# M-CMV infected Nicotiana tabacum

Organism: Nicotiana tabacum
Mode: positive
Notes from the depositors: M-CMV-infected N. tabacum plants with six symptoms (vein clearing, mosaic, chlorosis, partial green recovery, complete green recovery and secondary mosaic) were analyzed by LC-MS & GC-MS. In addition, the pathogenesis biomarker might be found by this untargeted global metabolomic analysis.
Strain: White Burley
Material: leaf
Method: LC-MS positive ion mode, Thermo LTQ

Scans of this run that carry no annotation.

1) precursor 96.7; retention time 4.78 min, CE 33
'55.0': 7
'96.8': 1000

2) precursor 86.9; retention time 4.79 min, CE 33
'69.1': 8
'86.9': 1000

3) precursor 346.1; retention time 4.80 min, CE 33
'155.1': 291
'172.9': 1000
'213.0': 172
'275.3': 482
'293.2': 679
'310.3': 64
'311.2': 497
'327.3': 34
'328.2': 48
'329.1': 35

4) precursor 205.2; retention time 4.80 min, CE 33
'149.0': 90
'169.0': 97
'170.0': 251
'172.8': 31
'186.1': 485
'187.1': 1000
'188.1': 50

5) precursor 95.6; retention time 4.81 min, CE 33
'94.9': 356
'95.9': 1000

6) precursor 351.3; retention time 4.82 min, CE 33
'235.1': 380
'236.2': 49
'253.0': 198
'281.2': 437
'282.3': 86
'315.3': 95
'333.4': 1000
'334.4': 182

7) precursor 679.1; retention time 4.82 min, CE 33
'235.0': 31
'315.3': 53
'333.1': 145
'351.3': 1000
'563.2': 39
'643.4': 32
'661.6': 158

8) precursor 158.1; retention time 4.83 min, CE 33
'56.9': 26
'102.0': 691
'102.9': 31
'116.0': 41
'139.1': 26
'158.1': 1000

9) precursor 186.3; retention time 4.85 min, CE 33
'56.9': 833
'70.9': 1000
'72.0': 38
'84.9': 793
'98.9': 60
'110.0': 56
'151.3': 36
'153.3': 34
'157.2': 31
'167.1': 171
'168.0': 102
'169.0': 279

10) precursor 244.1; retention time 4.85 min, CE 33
'226.2': 1000

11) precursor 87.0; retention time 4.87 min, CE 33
'68.9': 17
'86.9': 1000

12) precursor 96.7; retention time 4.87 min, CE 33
'95.8': 1000
'96.9': 619

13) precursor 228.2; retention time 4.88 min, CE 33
'97.0': 37
'151.1': 38
'175.0': 571
'193.2': 1000
'210.2': 374
'211.1': 748

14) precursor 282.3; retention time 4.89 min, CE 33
'250.1': 1000
'251.3': 109

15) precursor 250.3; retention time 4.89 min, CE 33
'115.0': 156
'132.9': 147
'137.0': 295
'138.0': 171
'173.1': 638
'175.2': 231
'176.0': 116
'177.3': 156
'187.1': 118
'203.1': 228
'204.1': 123
'205.1': 275
'207.1': 216
'215.1': 227
'217.0': 426
'217.9': 179
'221.2': 122
'222.3': 230
'223.0': 125
'231.3': 590
'232.1': 470
'233.2': 1000

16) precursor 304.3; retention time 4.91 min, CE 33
'122.0': 55
'199.1': 147
'212.2': 316
'213.3': 42
'267.2': 59
'285.3': 341
'286.9': 1000

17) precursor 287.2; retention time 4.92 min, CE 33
'87.9': 44
'102.0': 40
'105.9': 55
'144.9': 61
'147.1': 34
'149.2': 33
'159.2': 45
'173.1': 50
'185.2': 48
'187.2': 36
'189.2': 47
'199.2': 58
'203.2': 44
'213.2': 112
'227.4': 60
'229.3': 150
'231.2': 60
'244.3': 38
'259.4': 36
'268.3': 127
'269.3': 1000
'270.3': 720

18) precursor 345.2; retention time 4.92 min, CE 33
'209.3': 33
'211.2': 42
'261.1': 115
'262.3': 37
'267.4': 33
'269.6': 41
'273.2': 43
'284.8': 55
'291.2': 65
'302.7': 40
'303.5': 45
'309.2': 177
'313.1': 46
'326.2': 152
'327.2': 1000
'328.4': 153

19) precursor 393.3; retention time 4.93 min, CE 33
'361.5': 1000
'362.4': 140

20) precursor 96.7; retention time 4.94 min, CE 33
'95.9': 1000
'96.9': 588

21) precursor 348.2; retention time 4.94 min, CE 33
'155.1': 35
'173.0': 107
'195.1': 152
'213.0': 1000
'295.2': 216
'313.0': 133

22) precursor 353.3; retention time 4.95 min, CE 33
'235.2': 487
'236.3': 55
'253.2': 160
'317.3': 59
'318.1': 37
'325.2': 122
'334.8': 99
'335.4': 1000
'336.5': 184

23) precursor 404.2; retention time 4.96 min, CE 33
'387.1': 1000

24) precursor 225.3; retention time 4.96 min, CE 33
'82.9': 41
'99.9': 1000
'101.0': 64
'143.1': 70
'207.2': 65

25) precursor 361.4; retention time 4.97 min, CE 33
'149.0': 236
'217.3': 197
'219.1': 1000
'220.2': 158
'245.3': 40
'301.4': 40
'315.4': 35
'325.3': 36
'342.5': 135
'343.4': 500
'344.5': 86

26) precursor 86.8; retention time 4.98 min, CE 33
'68.9': 7
'87.0': 1000

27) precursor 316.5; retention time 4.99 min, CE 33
'105.9': 760
'107.0': 33
'135.0': 39
'245.4': 33
'262.3': 35
'263.3': 35
'280.3': 433
'281.4': 66
'298.3': 1000
'299.5': 224

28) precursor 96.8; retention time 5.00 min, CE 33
'95.9': 1000
'96.9': 587

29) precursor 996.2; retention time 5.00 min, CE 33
'376.2': 107
'489.2': 113
'504.4': 173
'588.3': 168
'629.1': 129
'731.6': 1000
'732.6': 369
'783.7': 117
'784.5': 81
'792.5': 85
'821.2': 97
'853.6': 140
'877.6': 99
'884.9': 134
'902.8': 365
'903.5': 361
'917.6': 230
'918.5': 281
'927.6': 112
'932.5': 167
'936.0': 107
'955.7': 167

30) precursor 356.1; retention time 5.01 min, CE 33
'161.0': 64
'179.1': 34
'195.0': 102
'196.9': 1000
'303.4': 117
'320.3': 30
'321.3': 208
'337.5': 120
'338.1': 528

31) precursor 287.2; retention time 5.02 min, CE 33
'109.0': 46
'147.2': 43
'159.0': 49
'163.0': 57
'173.1': 59
'175.1': 50
'177.1': 43
'187.1': 78
'189.0': 53
'199.2': 79
'201.2': 46
'203.2': 88
'213.1': 112
'217.0': 50
'227.2': 86
'229.2': 235
'231.1': 69
'243.3': 60
'245.3': 57
'259.2': 66
'268.5': 121
'269.3': 1000

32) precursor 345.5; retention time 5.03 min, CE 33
'245.1': 161
'287.3': 36
'289.4': 71
'298.2': 31
'299.3': 50
'303.5': 41
'309.1': 79
'312.2': 42
'326.8': 276
'327.4': 1000
'328.4': 230

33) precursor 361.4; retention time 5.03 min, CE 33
'219.1': 1000
'220.2': 85
'343.3': 572
'344.3': 111

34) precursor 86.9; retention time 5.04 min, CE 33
'59.0': 2
'68.9': 9
'86.8': 1000

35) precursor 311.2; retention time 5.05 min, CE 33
'237.1': 292
'255.2': 440
'293.1': 1000

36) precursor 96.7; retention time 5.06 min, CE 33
'69.0': 22
'96.9': 1000

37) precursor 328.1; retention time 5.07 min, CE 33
'257.3': 57
'275.3': 894
'282.4': 55
'293.2': 1000
'310.4': 90

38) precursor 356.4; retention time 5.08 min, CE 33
'195.2': 162
'197.1': 619
'209.0': 47
'257.2': 93
'267.2': 39
'284.8': 40
'285.6': 32
'288.9': 83
'302.6': 39
'303.3': 209
'309.3': 33
'311.4': 41
'319.5': 37
'320.5': 44
'321.3': 171
'323.3': 130
'324.2': 49
'325.4': 32
'327.2': 55
'337.5': 304
'338.4': 1000
'339.4': 303

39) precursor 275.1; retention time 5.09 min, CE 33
'109.0': 53
'119.0': 164
'123.1': 107
'133.1': 96
'135.1': 61
'137.1': 59
'157.0': 57
'159.1': 60
'171.1': 31
'173.1': 173
'175.2': 66
'183.1': 91
'187.1': 105
'191.2': 51
'197.3': 52
'199.3': 90
'201.1': 70
'213.1': 192
'217.2': 60
'219.1': 57
'239.1': 339
'257.2': 1000

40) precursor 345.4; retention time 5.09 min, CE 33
'245.3': 92
'283.3': 116
'284.4': 41
'298.6': 103
'299.4': 44
'300.1': 30
'303.2': 57
'309.1': 101
'310.4': 286
'314.3': 42
'315.4': 152
'316.4': 30
'326.5': 304
'327.2': 1000
'328.4': 895

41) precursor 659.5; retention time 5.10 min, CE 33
'353.3': 67
'455.4': 1000
'456.4': 176

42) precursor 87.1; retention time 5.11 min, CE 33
'68.9': 10
'87.0': 1000

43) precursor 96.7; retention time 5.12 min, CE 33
'95.9': 1000
'96.9': 381

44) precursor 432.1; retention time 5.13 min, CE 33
'415.3': 1000

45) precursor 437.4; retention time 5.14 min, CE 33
'259.2': 33
'303.2': 1000
'304.3': 176
'377.3': 35
'407.4': 75
'419.0': 235
'420.1': 32

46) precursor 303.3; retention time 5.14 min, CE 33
'121.1': 43
'147.1': 34
'161.2': 66
'163.2': 101
'165.1': 33
'175.2': 39
'177.0': 35
'179.0': 42
'181.2': 56
'201.2': 35
'203.1': 38
'205.2': 39
'225.2': 32
'227.2': 155
'229.2': 48
'243.2': 99
'245.3': 118
'247.2': 34
'257.3': 139
'261.2': 39
'267.3': 209
'285.3': 1000

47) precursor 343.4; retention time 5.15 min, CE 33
'189.2': 51
'245.3': 351
'246.2': 52
'325.2': 1000
'326.3': 167

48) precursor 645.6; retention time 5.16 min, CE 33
'483.4': 1000
'484.5': 213

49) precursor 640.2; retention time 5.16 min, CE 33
'253.0': 76
'341.0': 114
'355.1': 88
'442.4': 159
'443.0': 1000
'478.3': 46

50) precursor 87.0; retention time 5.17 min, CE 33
'86.0': 135
'87.0': 1000

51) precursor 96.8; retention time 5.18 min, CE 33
'96.0': 1000
'97.0': 428

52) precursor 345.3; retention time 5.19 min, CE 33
'219.3': 46
'231.2': 33
'247.3': 249
'274.5': 36
'298.3': 37
'299.2': 38
'303.4': 89
'309.4': 68
'310.2': 35
'313.1': 30
'326.1': 62
'327.3': 1000
'328.3': 189

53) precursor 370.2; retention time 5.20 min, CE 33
'161.1': 53
'195.0': 53
'197.0': 481
'285.2': 72
'303.2': 1000
'321.2': 90
'337.6': 48
'338.2': 84

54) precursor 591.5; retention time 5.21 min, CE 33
'164.9': 39
'178.8': 33
'205.2': 102
'303.2': 41
'332.9': 36
'349.6': 115
'428.4': 547
'429.5': 1000
'430.5': 54
'471.3': 43
'495.5': 71
'498.8': 79
'505.1': 76
'515.6': 41
'545.4': 56
'547.4': 58
'554.5': 51
'555.6': 48
'559.6': 43
'572.7': 45
'573.6': 73
'581.7': 40

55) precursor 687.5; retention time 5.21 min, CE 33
'381.3': 60
'395.4': 32
'483.4': 1000
'484.5': 194

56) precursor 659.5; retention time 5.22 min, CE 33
'395.3': 49
'497.3': 1000
'498.3': 230

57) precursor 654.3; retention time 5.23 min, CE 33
'253.1': 105
'354.9': 218
'456.5': 217
'457.2': 1000
'492.2': 49

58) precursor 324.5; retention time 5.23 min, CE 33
'99.9': 272
'113.0': 86
'207.1': 43
'220.4': 54
'221.3': 93
'235.2': 47
'239.3': 60
'243.3': 36
'244.4': 65
'245.4': 39
'250.4': 43
'258.2': 55
'261.2': 75
'262.3': 75
'280.4': 81
'286.4': 100
'287.3': 192
'288.3': 212
'304.5': 56
'305.5': 392
'306.4': 1000
'307.5': 148

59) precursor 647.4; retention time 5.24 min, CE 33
'323.4': 135
'324.4': 1000

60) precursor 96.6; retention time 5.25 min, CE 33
'95.8': 1000
'96.8': 460
